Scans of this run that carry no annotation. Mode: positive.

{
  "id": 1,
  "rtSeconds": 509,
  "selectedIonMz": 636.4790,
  "peakList": [[634.433, 81], [633.428, 83], [465.335, 93], [389.255, 89], [338.102, 135], [337.104, 950], [326.202, 96], [325.197, 1000], [291.220, 103], [234.179, 138], [233.173, 264], [175.132, 170], [163.077, 92], [117.092, 244]]
}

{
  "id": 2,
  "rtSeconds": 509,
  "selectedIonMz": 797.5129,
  "peakList": [[797.515, 1000], [795.479, 39], [776.545, 48], [551.291, 55], [495.255, 70], [483.376, 126], [480.356, 53], [445.316, 51], [367.109, 39], [338.107, 78], [337.110, 105], [323.085, 51], [184.077, 53], [133.087, 41]]
}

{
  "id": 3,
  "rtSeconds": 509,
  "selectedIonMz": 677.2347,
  "peakList": [[677.234, 263], [555.193, 30], [515.419, 47], [514.407, 104], [513.443, 29], [512.433, 51], [457.124, 39], [366.138, 199], [365.135, 1000], [338.105, 63], [337.104, 513], [291.054, 22], [163.078, 29], [158.082, 24]]
}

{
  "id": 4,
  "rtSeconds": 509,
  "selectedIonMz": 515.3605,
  "peakList": [[515.364, 1000], [513.355, 197], [513.310, 65], [497.281, 56], [434.179, 63], [397.268, 98], [319.115, 70], [311.255, 93], [257.077, 62], [233.072, 76], [167.070, 67], [125.004, 88], [115.079, 55], [95.083, 71]]
}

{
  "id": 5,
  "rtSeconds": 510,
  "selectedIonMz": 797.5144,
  "peakList": [[797.513, 1000], [795.553, 39], [777.522, 39], [551.295, 48], [498.298, 38], [489.354, 34], [487.281, 98], [483.385, 138], [411.140, 38], [367.125, 54], [337.105, 68], [323.092, 34], [184.072, 67], [149.057, 38]]
}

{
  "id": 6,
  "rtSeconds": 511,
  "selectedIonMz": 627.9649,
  "peakList": [[613.411, 120], [359.220, 138], [325.196, 1000], [319.055, 162], [315.035, 146], [262.994, 147], [233.173, 401], [180.994, 133], [177.114, 146], [175.131, 567], [157.124, 168], [149.058, 129], [133.085, 153], [117.092, 285]]
}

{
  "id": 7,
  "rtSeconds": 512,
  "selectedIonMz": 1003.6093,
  "peakList": [[603.315, 77], [602.313, 348], [601.309, 1000], [580.334, 26], [579.327, 45], [536.302, 24], [512.112, 25], [505.257, 53], [450.201, 45], [449.180, 24], [428.305, 41], [427.304, 64], [426.293, 89], [425.291, 269]]
}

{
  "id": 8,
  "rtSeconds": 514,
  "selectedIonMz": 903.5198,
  "peakList": [[901.556, 21], [603.315, 83], [602.314, 264], [601.376, 41], [601.311, 1000], [527.251, 23]]
}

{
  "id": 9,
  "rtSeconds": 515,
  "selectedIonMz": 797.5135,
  "peakList": [[797.511, 870], [795.536, 52], [602.312, 79], [601.308, 184], [483.377, 58], [483.284, 75], [482.279, 278], [481.276, 1000], [446.323, 42], [401.294, 47], [338.109, 97], [337.103, 377], [217.099, 47], [184.072, 117]]
}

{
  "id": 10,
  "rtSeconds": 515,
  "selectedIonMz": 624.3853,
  "peakList": [[505.255, 121], [449.195, 132], [411.354, 117], [401.289, 86], [393.129, 141], [375.115, 118], [325.197, 132], [319.050, 109], [293.109, 128], [262.994, 1000], [244.984, 235], [237.051, 100], [234.996, 245], [180.989, 474]]
}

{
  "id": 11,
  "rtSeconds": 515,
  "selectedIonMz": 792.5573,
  "peakList": [[789.544, 71], [776.534, 110], [775.532, 544], [605.553, 119], [601.314, 259], [483.379, 86], [482.280, 302], [481.274, 1000], [459.266, 92], [337.104, 344], [229.216, 79], [217.104, 151], [185.191, 60], [184.070, 349]]
}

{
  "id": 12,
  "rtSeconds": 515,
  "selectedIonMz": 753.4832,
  "peakList": [[753.485, 1000], [732.504, 74], [602.317, 62], [601.305, 71], [439.276, 57], [367.105, 103], [337.101, 67], [317.149, 64], [313.217, 71], [291.195, 57], [259.198, 59], [227.126, 82], [151.114, 75], [149.058, 69]]
}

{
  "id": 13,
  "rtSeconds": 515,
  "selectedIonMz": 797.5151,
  "peakList": [[797.511, 528], [795.555, 34], [483.386, 50], [483.279, 46], [482.277, 208], [481.275, 1000], [463.236, 30], [445.314, 32], [401.285, 36], [338.108, 98], [337.103, 243], [217.100, 46], [184.071, 53], [133.086, 34]]
}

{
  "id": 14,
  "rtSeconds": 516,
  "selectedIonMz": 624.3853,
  "peakList": [[622.418, 165], [621.405, 455], [449.188, 240], [411.357, 214], [401.285, 180], [375.120, 140], [337.104, 134], [325.192, 216], [319.055, 426], [262.995, 1000], [237.048, 148], [219.006, 138], [198.999, 135], [180.989, 369]]
}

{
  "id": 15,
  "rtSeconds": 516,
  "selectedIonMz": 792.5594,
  "peakList": [[789.476, 62], [776.540, 118], [775.534, 343], [605.555, 74], [601.311, 59], [482.276, 140], [481.274, 1000], [459.269, 69], [338.109, 52], [337.104, 430], [273.243, 52], [229.218, 59], [217.105, 56], [184.072, 160]]
}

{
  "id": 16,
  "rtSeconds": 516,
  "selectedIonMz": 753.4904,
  "peakList": [[753.489, 1000], [751.510, 47], [602.313, 42], [481.249, 40], [445.300, 37], [347.224, 40], [337.272, 35], [337.100, 38], [293.177, 61], [261.112, 50], [201.070, 35], [175.092, 35], [155.085, 41], [133.085, 47]]
}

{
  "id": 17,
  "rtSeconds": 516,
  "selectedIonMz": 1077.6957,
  "peakList": [[1075.667, 25], [618.288, 35], [617.298, 34], [615.422, 26], [603.315, 69], [602.314, 303], [601.308, 1000], [575.610, 24], [501.376, 32], [500.372, 53], [499.378, 172], [497.265, 68]]
}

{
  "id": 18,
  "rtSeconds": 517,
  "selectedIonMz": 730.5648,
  "peakList": [[730.568, 548], [727.441, 298], [713.548, 321], [613.408, 300], [359.221, 243], [338.112, 378], [247.205, 343], [184.073, 840], [177.110, 548], [149.059, 442], [133.084, 1000], [127.147, 236], [117.092, 369], [89.061, 341]]
}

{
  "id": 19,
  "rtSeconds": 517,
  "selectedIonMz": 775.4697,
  "peakList": [[775.472, 1000], [773.505, 33], [591.538, 30], [545.278, 31], [483.212, 29], [463.309, 57], [365.141, 49], [338.108, 27], [187.037, 29], [184.069, 86], [125.136, 36], [124.999, 49], [123.079, 28], [81.071, 29]]
}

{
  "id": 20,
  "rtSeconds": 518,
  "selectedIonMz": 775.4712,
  "peakList": [[775.469, 1000], [773.522, 81], [773.482, 39], [479.265, 32], [463.326, 34], [461.325, 34], [459.345, 33], [459.271, 37], [435.213, 48], [365.136, 94], [337.102, 39], [184.073, 223], [177.110, 34], [133.084, 33]]
}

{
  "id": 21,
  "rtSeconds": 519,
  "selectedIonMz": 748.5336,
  "peakList": [[745.503, 133], [732.504, 380], [731.506, 805], [631.412, 139], [601.313, 137], [436.218, 250], [435.279, 116], [435.212, 1000], [431.314, 113], [371.220, 120], [337.102, 395], [229.210, 180], [185.193, 262], [184.075, 258]]
}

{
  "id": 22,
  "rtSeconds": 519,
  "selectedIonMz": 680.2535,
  "peakList": [[678.452, 23], [677.448, 43], [367.138, 62], [366.137, 241], [365.135, 1000], [338.108, 170], [337.103, 540], [325.202, 31], [262.992, 22], [184.080, 22], [133.084, 26]]
}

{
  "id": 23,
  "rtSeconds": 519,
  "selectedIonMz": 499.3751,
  "peakList": [[499.371, 1000], [497.352, 290], [497.280, 158], [443.353, 101], [426.332, 77], [422.238, 72], [340.275, 74], [238.075, 125], [209.130, 75], [197.038, 77], [195.062, 132], [165.032, 82], [149.130, 113], [109.099, 78]]
}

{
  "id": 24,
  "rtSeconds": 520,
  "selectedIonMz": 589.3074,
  "peakList": [[589.306, 1000], [587.455, 163], [534.252, 127], [411.351, 160], [398.217, 232], [397.217, 722], [379.208, 573], [323.166, 175], [323.141, 234], [295.152, 392], [233.092, 197], [209.054, 133], [171.025, 136], [143.038, 134]]
}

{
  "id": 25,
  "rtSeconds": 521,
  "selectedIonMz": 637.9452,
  "peakList": [[636.390, 66], [635.405, 97], [445.273, 77], [443.355, 98], [397.347, 71], [337.102, 880], [325.194, 1000], [311.180, 59], [221.120, 57], [175.129, 89], [157.123, 72], [139.077, 73], [117.092, 98], [115.075, 358]]
}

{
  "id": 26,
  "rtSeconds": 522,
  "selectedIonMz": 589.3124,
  "peakList": [[589.312, 546], [587.440, 137], [586.431, 164], [533.245, 273], [473.313, 116], [411.357, 175], [397.216, 194], [309.055, 133], [265.118, 593], [263.053, 197], [210.069, 149], [209.058, 1000], [171.027, 286], [163.051, 200]]
}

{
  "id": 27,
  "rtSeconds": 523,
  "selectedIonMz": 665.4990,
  "peakList": [[663.441, 180], [505.332, 127], [465.342, 167], [407.300, 194], [389.246, 237], [366.139, 132], [365.134, 843], [353.077, 113], [325.198, 440], [291.216, 326], [233.172, 452], [176.132, 114], [175.131, 685], [117.091, 1000]]
}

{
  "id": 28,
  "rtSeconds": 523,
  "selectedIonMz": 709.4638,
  "peakList": [[709.461, 577], [707.474, 76], [706.471, 74], [401.286, 85], [366.140, 210], [365.134, 1000], [357.258, 48], [346.204, 46], [337.106, 105], [323.088, 55], [277.215, 58], [223.088, 43], [184.073, 56], [178.120, 45]]
}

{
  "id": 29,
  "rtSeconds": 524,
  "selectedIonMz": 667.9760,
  "peakList": [[666.436, 432], [665.435, 835], [505.330, 269], [447.290, 263], [366.136, 391], [365.136, 1000], [349.264, 283], [325.199, 559], [291.213, 350], [233.175, 691], [186.123, 407], [175.132, 806], [117.091, 569], [115.075, 267]]
}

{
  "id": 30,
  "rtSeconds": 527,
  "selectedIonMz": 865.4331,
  "peakList": [[863.521, 163], [553.320, 42], [552.321, 322], [551.317, 1000]]
}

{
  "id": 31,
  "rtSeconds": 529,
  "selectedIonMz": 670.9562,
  "peakList": [[670.953, 1000], [668.435, 239], [505.343, 237], [389.248, 309], [365.138, 387], [331.212, 172], [325.202, 277], [291.218, 418], [273.177, 164], [233.171, 228], [186.123, 337], [177.111, 157], [175.130, 204], [117.094, 220]]
}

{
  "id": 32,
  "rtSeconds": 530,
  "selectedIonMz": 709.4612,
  "peakList": [[709.462, 1000], [707.470, 72], [706.480, 83], [375.224, 38], [367.115, 39], [366.138, 349], [365.134, 862], [357.254, 47], [339.131, 42], [337.114, 38], [323.091, 67], [293.209, 46], [227.130, 45], [217.193, 43]]
}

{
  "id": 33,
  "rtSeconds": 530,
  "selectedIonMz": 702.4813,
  "peakList": [[702.479, 1000], [699.450, 184], [688.491, 221], [687.479, 954], [365.129, 179], [364.257, 210], [339.289, 593], [337.265, 206], [310.283, 223], [233.174, 300], [186.121, 181], [184.072, 504], [175.133, 266], [163.076, 344]]
}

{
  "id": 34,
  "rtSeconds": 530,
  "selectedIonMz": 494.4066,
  "peakList": [[492.341, 42], [479.321, 41], [477.346, 41], [463.258, 51], [458.366, 70], [284.265, 199], [283.263, 1000], [219.135, 42], [201.163, 59], [186.136, 45], [175.128, 40], [137.131, 48], [135.117, 43], [109.102, 48]]
}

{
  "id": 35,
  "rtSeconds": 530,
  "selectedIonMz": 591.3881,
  "peakList": [[591.387, 109], [589.470, 69], [413.376, 96], [412.365, 311], [411.362, 1000], [379.342, 62], [365.127, 74], [337.103, 81], [251.052, 65], [232.212, 63], [157.103, 153], [141.090, 86], [108.056, 73], [99.046, 71]]
}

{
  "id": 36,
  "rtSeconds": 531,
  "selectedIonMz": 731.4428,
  "peakList": [[731.440, 1000], [728.504, 25], [710.505, 17], [687.437, 32], [633.348, 21], [517.318, 24], [453.181, 18], [415.251, 30], [365.144, 17], [243.208, 18], [227.121, 17], [196.123, 17], [184.073, 96], [135.146, 18]]
}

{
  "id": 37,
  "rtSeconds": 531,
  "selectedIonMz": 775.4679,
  "peakList": [[775.466, 1000], [773.525, 73], [773.467, 66], [597.524, 48], [578.515, 52], [435.295, 57], [435.212, 48], [410.357, 53], [366.131, 44], [365.136, 109], [337.099, 41], [297.286, 41], [184.072, 150], [177.119, 41]]
}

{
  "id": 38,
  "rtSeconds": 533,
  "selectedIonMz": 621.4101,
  "peakList": [[621.414, 1000], [619.407, 229], [619.305, 91], [533.335, 99], [482.251, 94], [437.219, 83], [411.370, 86], [401.283, 81], [393.196, 132], [357.256, 299], [337.277, 108], [313.238, 161], [295.224, 139], [211.093, 103]]
}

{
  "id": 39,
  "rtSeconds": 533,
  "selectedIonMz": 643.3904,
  "peakList": [[643.386, 1000], [391.300, 39], [365.136, 41], [333.198, 30], [313.014, 81], [293.215, 32], [277.215, 40], [267.015, 31], [242.177, 30], [231.142, 34], [193.014, 31], [189.165, 32], [151.110, 31], [133.085, 39]]
}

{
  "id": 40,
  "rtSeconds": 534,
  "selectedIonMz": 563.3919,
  "peakList": [[563.392, 112], [337.232, 66], [310.281, 108], [309.277, 964], [298.136, 42], [267.156, 170], [261.145, 57], [251.126, 299], [249.146, 149], [208.135, 134], [207.135, 1000], [207.101, 216], [165.087, 139], [124.050, 61]]
}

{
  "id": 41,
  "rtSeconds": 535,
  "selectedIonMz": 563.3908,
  "peakList": [[563.393, 29], [311.283, 26], [310.281, 212], [309.277, 1000], [267.156, 66], [251.124, 142], [249.146, 72], [208.139, 117], [208.100, 22], [207.135, 595], [207.097, 182], [165.089, 75], [124.049, 21]]
}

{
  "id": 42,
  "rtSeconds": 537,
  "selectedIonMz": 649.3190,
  "peakList": [[649.314, 92], [647.399, 27], [595.255, 28], [338.109, 116], [337.104, 1000], [331.031, 26], [313.018, 49], [310.280, 32], [309.277, 192], [285.025, 44], [249.002, 20], [239.017, 33], [161.130, 25]]
}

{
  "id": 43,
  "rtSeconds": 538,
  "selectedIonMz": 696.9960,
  "peakList": [[563.363, 244], [505.331, 235], [447.305, 210], [423.131, 287], [389.246, 349], [367.061, 413], [349.257, 176], [309.279, 476], [291.215, 467], [233.175, 651], [215.145, 181], [175.133, 1000], [157.125, 208], [117.090, 939]]
}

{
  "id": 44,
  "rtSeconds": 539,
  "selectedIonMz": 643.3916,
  "peakList": [[643.391, 1000], [641.460, 45], [415.184, 39], [365.140, 60], [337.100, 89], [327.202, 40], [325.198, 64], [311.006, 44], [298.284, 42], [297.280, 106], [295.009, 45], [267.011, 67], [237.143, 36], [223.022, 36]]
}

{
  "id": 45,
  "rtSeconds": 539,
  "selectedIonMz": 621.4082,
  "peakList": [[621.409, 1000], [619.413, 75], [567.268, 97], [551.317, 102], [393.204, 248], [357.260, 319], [323.147, 111], [313.236, 224], [285.027, 171], [269.202, 69], [257.031, 138], [239.015, 207], [235.037, 84], [153.000, 67]]
}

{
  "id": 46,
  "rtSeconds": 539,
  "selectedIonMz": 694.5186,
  "peakList": [[679.461, 287], [621.406, 225], [505.331, 223], [447.286, 502], [389.247, 505], [349.255, 232], [337.104, 281], [309.281, 220], [291.216, 508], [233.174, 1000], [186.123, 336], [175.131, 691], [157.120, 415], [117.092, 681]]
}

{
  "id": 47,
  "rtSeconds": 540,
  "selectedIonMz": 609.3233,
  "peakList": [[609.321, 1000], [554.256, 68], [553.259, 179], [507.256, 76], [497.199, 106], [479.251, 91], [413.389, 55], [395.369, 86], [365.137, 51], [328.227, 145], [327.226, 716], [321.132, 56], [310.280, 165], [309.276, 636]]
}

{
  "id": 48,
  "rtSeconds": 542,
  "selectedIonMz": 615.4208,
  "peakList": [[615.423, 1000], [613.420, 272], [459.268, 36], [409.380, 36], [351.141, 34], [337.106, 43], [323.142, 44], [319.180, 33], [318.177, 58], [317.170, 59], [257.227, 33], [137.136, 43], [133.089, 50], [84.085, 37]]
}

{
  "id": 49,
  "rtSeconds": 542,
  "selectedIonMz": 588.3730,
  "peakList": [[585.429, 37], [311.076, 142], [256.015, 118], [255.013, 834], [243.013, 32], [239.002, 32], [238.004, 70], [237.002, 1000], [227.013, 42], [210.014, 44], [209.007, 448], [190.998, 163], [165.017, 79], [157.015, 28]]
}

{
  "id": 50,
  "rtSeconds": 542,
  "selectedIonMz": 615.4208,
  "peakList": [[615.422, 1000], [613.429, 375], [427.355, 62], [409.372, 53], [337.105, 212], [318.176, 81], [317.172, 84], [311.075, 87], [293.211, 90], [257.024, 88], [211.096, 60], [203.018, 52], [139.075, 75], [105.135, 51]]
}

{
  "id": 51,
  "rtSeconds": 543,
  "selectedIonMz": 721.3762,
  "peakList": [[721.374, 1000], [719.512, 48], [719.451, 37], [665.313, 48], [621.322, 42], [591.243, 39], [577.520, 43], [533.314, 43], [411.361, 43], [338.113, 44], [337.097, 49], [184.075, 106], [176.041, 37], [175.151, 43]]
}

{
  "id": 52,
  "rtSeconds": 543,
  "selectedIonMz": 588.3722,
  "peakList": [[585.437, 24], [311.076, 67], [283.263, 25], [256.017, 45], [255.012, 604], [238.005, 70], [237.002, 1000], [227.022, 32], [210.012, 65], [209.008, 567], [190.998, 244], [181.012, 24], [165.020, 39], [157.014, 23]]
}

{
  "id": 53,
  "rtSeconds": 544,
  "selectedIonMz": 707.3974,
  "peakList": [[707.395, 1000], [705.511, 51], [705.454, 116], [705.377, 440], [704.429, 53], [445.312, 47], [366.139, 125], [365.134, 632], [358.266, 48], [337.102, 157], [323.080, 51], [277.216, 48], [184.073, 123], [89.061, 53]]
}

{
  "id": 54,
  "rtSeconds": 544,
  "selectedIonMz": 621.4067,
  "peakList": [[621.410, 731], [619.529, 57], [619.436, 117], [619.371, 93], [567.284, 69], [393.201, 92], [357.262, 181], [338.112, 155], [337.103, 1000], [313.238, 127], [285.025, 119], [267.084, 90], [239.017, 81], [184.071, 68]]
}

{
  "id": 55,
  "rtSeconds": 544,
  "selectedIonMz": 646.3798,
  "peakList": [[644.396, 763], [643.390, 1000], [397.149, 89], [369.077, 185], [365.135, 526], [337.110, 124], [313.018, 359], [295.077, 68], [285.021, 244], [268.015, 67], [267.012, 850], [249.002, 244], [195.028, 113], [175.145, 65]]
}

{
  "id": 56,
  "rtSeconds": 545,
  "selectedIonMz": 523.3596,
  "peakList": [[523.355, 1000], [521.382, 115], [521.317, 93], [481.379, 58], [367.133, 69], [352.220, 67], [310.279, 56], [309.277, 216], [287.144, 93], [270.265, 59], [153.093, 66], [133.101, 106], [122.107, 63], [113.057, 58]]
}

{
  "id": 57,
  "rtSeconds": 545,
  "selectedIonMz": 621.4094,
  "peakList": [[621.408, 1000], [619.424, 301], [521.270, 125], [393.203, 285], [349.167, 129], [338.107, 172], [337.102, 575], [314.244, 133], [313.233, 348], [285.020, 151], [239.019, 267], [221.003, 205], [211.023, 126], [167.033, 160]]
}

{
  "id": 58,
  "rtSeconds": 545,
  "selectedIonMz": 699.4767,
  "peakList": [[699.471, 1000], [563.384, 303], [505.333, 389], [425.148, 563], [423.124, 444], [369.080, 319], [367.067, 459], [291.216, 308], [233.172, 538], [186.123, 299], [175.133, 319], [157.123, 377], [117.090, 566], [115.076, 455]]
}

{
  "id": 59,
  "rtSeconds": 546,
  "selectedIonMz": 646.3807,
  "peakList": [[644.468, 139], [644.390, 557], [643.472, 147], [643.392, 1000], [365.135, 201], [337.104, 139], [330.019, 65], [313.017, 176], [311.005, 55], [285.026, 125], [267.012, 202], [249.001, 186], [237.123, 52], [205.086, 65]]
}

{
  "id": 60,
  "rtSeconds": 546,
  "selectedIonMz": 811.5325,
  "peakList": [[811.533, 1000], [809.569, 135], [809.518, 75], [529.350, 70], [499.379, 106], [495.335, 76], [485.344, 61], [366.129, 76], [365.134, 241], [337.101, 222], [193.111, 72], [184.075, 265], [177.112, 71], [133.085, 94]]
}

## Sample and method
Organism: Homo sapiens
Mass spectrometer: maXis
Study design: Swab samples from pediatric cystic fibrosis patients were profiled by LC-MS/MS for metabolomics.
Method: maXis LC-MS/MS
Clinical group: pediatric cystic fibrosis
Project: Pediatric CF samples
Accession: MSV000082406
